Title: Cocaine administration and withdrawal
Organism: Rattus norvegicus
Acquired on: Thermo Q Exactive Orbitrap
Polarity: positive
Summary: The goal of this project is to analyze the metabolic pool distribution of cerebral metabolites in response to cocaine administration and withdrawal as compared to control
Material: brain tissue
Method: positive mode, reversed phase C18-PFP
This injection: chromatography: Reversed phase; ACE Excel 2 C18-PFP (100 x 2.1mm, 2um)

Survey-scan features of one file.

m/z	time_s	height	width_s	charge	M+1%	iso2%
885.3	217	3.3e4	3	-	-	-
921.3	217	8.8e4	2	1	20	28
920.6	217	7.7e4	2	-	-	-
745.6	217	7.2e4	3	1	59	-
162.0	217	5.9e4	13	-	-	-
897.0	217	5.5e4	3	-	-	-
830.3	217	4.4e4	4	1	58	-
864.7	217	4.1e4	4	-	-	-
824.8	217	3.4e4	3	-	-	-
748.9	217	3.3e4	6	-	-	-
915.8	217	3.3e4	4	-	-	-
927.2	217	3.3e4	5	-	-	-
723.2	217	3.2e4	3	-	-	-
718.1	218	7.2e4	3	-	-	-
813.7	218	5.8e4	3	-	-	-
973.6	218	5.1e4	3	1	52	-
789.2	218	5.0e4	2	-	-	-
916.5	218	4.2e4	5	-	-	-
900.8	218	4.0e4	4	-	-	-
928.1	218	3.6e4	3	1	92	-
813.0	218	9.5e4	2	-	-	-
892.3	218	6.1e4	4	1	49	-
682.6	218	5.9e4	2	1	27	-
891.7	218	5.5e4	2	1	72	-
212.2	218	4.5e4	5	-	-	-
518.4	218	4.2e4	5	-	-	-
273.2	218	3.6e4	6	-	-	-
394.3	218	5.3e4	4	-	-	-
746.2	218	4.5e4	6	-	-	-
235.2	218	4.3e4	2	-	-	-
721.9	218	3.7e4	4	-	-	-
176.1	218	3.6e4	18	-	-	-
287.2	218	3.3e4	3	-	-	-
817.6	219	5.3e4	3	-	-	-
352.4	219	1.4e5	2	-	-	-
392.8	219	1.1e5	2	-	-	-
855.2	219	5.4e4	2	-	-	-
938.4	219	5.0e4	4	1	62	-
143.2	219	3.4e4	17	-	-	-
345.2	219	3.4e4	3	-	-	-
704.3	219	3.2e4	4	-	-	-
402.0	220	8.8e4	4	-	-	-
730.5	220	7.6e4	3	-	-	-
731.2	220	6.3e4	2	-	-	-
460.4	220	5.5e4	3	-	-	-
785.6	220	4.6e4	2	-	-	-
403.9	220	4.1e4	2	-	-	-
925.4	220	4.1e4	1	-	-	-
784.6	220	3.6e4	2	-	-	-
748.3	220	3.2e4	2	-	-	-
540.3	220	4.8e4	3	-	-	-
952.8	220	4.4e4	4	-	-	-
829.4	220	3.8e4	5	-	-	-
738.1	220	3.7e4	2	-	-	-
926.9	221	3.6e4	4	-	-	-
836.6	221	9.8e4	2	1	30	-
973.2	221	3.7e4	3	-	-	-
721.5	221	5.0e4	5	1	66	-
669.4	222	5.9e4	4	1	33	-
312.0	222	3.9e4	3	-	-	-
914.4	222	3.5e4	5	-	-	-
121.1	222	3.5e4	9	-	-	-
96.0	222	1.4e5	4	-	-	-
168.1	222	1.3e5	2	-	-	-
416.3	222	8.2e4	3	-	-	-
395.2	222	7.7e4	3	-	-	-
431.0	222	7.3e4	2	1	46	-
409.1	222	6.2e4	2	-	-	-
393.3	222	5.0e4	2	-	-	-
868.1	222	4.6e4	2	-	-	-
290.0	222	4.4e4	3	1	30	-
183.0	223	1.4e5	3	-	-	-
787.2	223	1.2e5	3	1	52	-
828.5	223	1.2e5	2	-	-	-
430.0	223	1.1e5	2	-	-	-
359.2	223	8.7e4	2	-	-	-
407.1	223	8.4e4	2	-	-	-
490.0	223	7.3e4	2	1	36	-
399.3	223	6.0e4	2	-	-	-
363.2	223	5.6e4	2	-	-	-
297.2	223	4.9e4	2	-	-	-
555.1	223	4.7e4	2	-	-	-
408.2	223	3.8e4	2	-	-	-
330.0	223	3.7e4	3	-	-	-
410.1	223	3.6e4	2	-	-	-
475.7	223	3.6e4	2	-	-	-
373.1	223	3.4e4	2	-	-	-
827.4	223	3.3e4	4	-	-	-
364.2	223	3.2e4	3	-	-	-
787.0	223	7.8e4	3	-	-	-
712.0	223	5.1e4	4	-	-	-
868.5	223	5.1e4	3	-	-	-
406.2	223	5.0e4	3	-	-	-
321.1	223	4.1e4	3	-	-	-
425.8	223	4.0e4	2	-	-	-
482.5	223	3.9e4	3	-	-	-
312.8	223	8.3e4	2	1	33	-
379.0	223	8.3e4	2	1	23	17
345.2	223	8.0e4	2	-	-	-
361.2	223	7.9e4	3	-	-	-
360.2	223	7.5e4	3	-	-	-
805.7	223	6.0e4	2	1	62	-
999.2	223	4.1e4	5	-	-	-
346.3	223	3.9e4	2	-	-	-
362.2	223	3.8e4	3	-	-	-
852.7	223	3.7e4	3	-	-	-
889.0	223	3.4e4	2	-	-	-
377.0	224	1.2e5	2	-	-	-
376.1	224	8.0e4	3	-	-	-
941.1	224	3.9e4	4	-	-	-
998.2	224	3.2e4	2	-	-	-
863.8	224	3.2e4	4	-	-	-
562.3	224	4.1e4	4	-	-	-
858.3	224	3.7e4	3	-	-	-
276.2	224	6.2e4	2	-	-	-
95.4	224	5.1e4	9	-	-	-
969.1	225	9.2e4	2	-	-	-
103.2	225	6.9e4	82	-	-	-
773.1	225	6.8e4	3	-	-	-
375.1	225	5.3e4	2	-	-	-
874.2	225	1.1e5	4	-	-	-
775.5	225	7.7e4	2	1	42	-
438.3	225	6.6e4	3	1	42	-
584.5	225	6.2e4	2	-	-	-
749.6	225	5.8e4	2	1	28	-
881.9	225	5.2e4	5	-	-	-
832.0	225	4.6e4	4	-	-	-
275.3	225	4.5e4	3	-	-	-
907.5	225	3.4e4	6	-	-	-
909.4	225	3.3e4	9	-	-	-
676.1	226	9.1e4	2	1	19	-
872.6	226	4.5e4	7	-	-	-
874.9	226	4.3e4	8	-	-	-
881.6	226	4.2e4	5	-	-	-
661.0	226	3.8e4	2	-	-	-
880.6	226	3.4e4	5	-	-	-
938.2	226	3.3e4	5	-	-	-
947.6	226	3.2e4	3	1	51	-
436.8	226	9.1e4	2	-	-	-
428.3	226	4.4e4	2	-	-	-
837.4	226	3.8e4	2	1	85	-
314.2	226	3.2e4	4	-	-	-
313.1	227	6.2e4	2	-	-	-
919.2	227	3.7e4	4	-	-	-
822.0	227	3.4e4	6	-	-	-
935.4	227	6.0e4	4	-	-	-
193.2	227	5.0e4	4	-	-	-
606.6	227	4.3e4	4	-	-	-
206.2	227	3.5e4	19	-	-	-
997.6	228	5.3e4	3	-	-	-
871.6	228	4.9e4	5	-	-	-
490.1	228	4.4e4	2	-	-	-
883.5	228	4.4e4	3	-	-	-
340.3	228	4.1e4	4	-	-	-
879.1	228	1.2e5	2	-	-	-
898.7	228	5.1e4	3	1	43	-
871.3	228	4.9e4	4	-	-	-
991.7	228	4.5e4	5	-	-	-
315.0	228	4.2e4	3	-	-	-
801.5	228	4.1e4	2	-	-	-
230.1	228	3.6e4	4	-	-	-
956.2	228	3.4e4	2	-	-	-
228.1	229	1.1e5	2	1	23	-
901.9	229	6.7e4	2	-	-	-
460.3	229	6.2e4	2	-	-	-
211.1	229	5.2e4	3	-	-	-
879.8	229	4.5e4	4	-	-	-
458.8	229	8.6e4	2	-	-	-
902.3	229	6.4e4	3	-	-	-
897.3	229	5.0e4	2	-	-	-
891.1	229	4.8e4	3	-	-	-
450.4	229	4.6e4	3	-	-	-
469.9	229	4.3e4	3	-	-	-
386.2	229	3.6e4	4	-	-	-
916.2	229	3.3e4	4	-	-	-
937.2	229	3.3e4	4	-	-	-
744.1	230	9.8e4	2	-	-	-
744.9	230	8.0e4	3	-	-	-
351.0	230	5.4e4	3	-	-	-
964.9	230	5.0e4	2	-	-	-
873.8	230	4.8e4	4	-	-	-
316.2	230	4.1e4	3	-	-	-
903.7	230	3.6e4	3	-	-	-
317.2	230	6.8e4	2	-	-	-
875.7	230	5.9e4	2	1	59	-
958.9	230	3.9e4	4	-	-	-
944.4	230	3.6e4	6	-	-	-
946.2	230	3.5e4	6	-	-	-
206.1	230	1.5e5	2	-	-	-
189.1	230	8.6e4	2	-	-	-
333.2	230	6.7e4	3	-	-	-
659.8	230	5.3e4	3	-	-	-
157.2	230	3.9e4	3	-	-	-
714.8	231	9.8e4	2	1	27	-
970.5	231	4.4e4	3	-	-	-
374.3	231	4.2e4	3	-	-	-
334.2	232	1.3e5	2	-	-	-
857.7	232	1.2e5	4	-	-	-
717.0	232	7.5e4	2	-	-	-
628.3	232	6.5e4	4	-	-	-
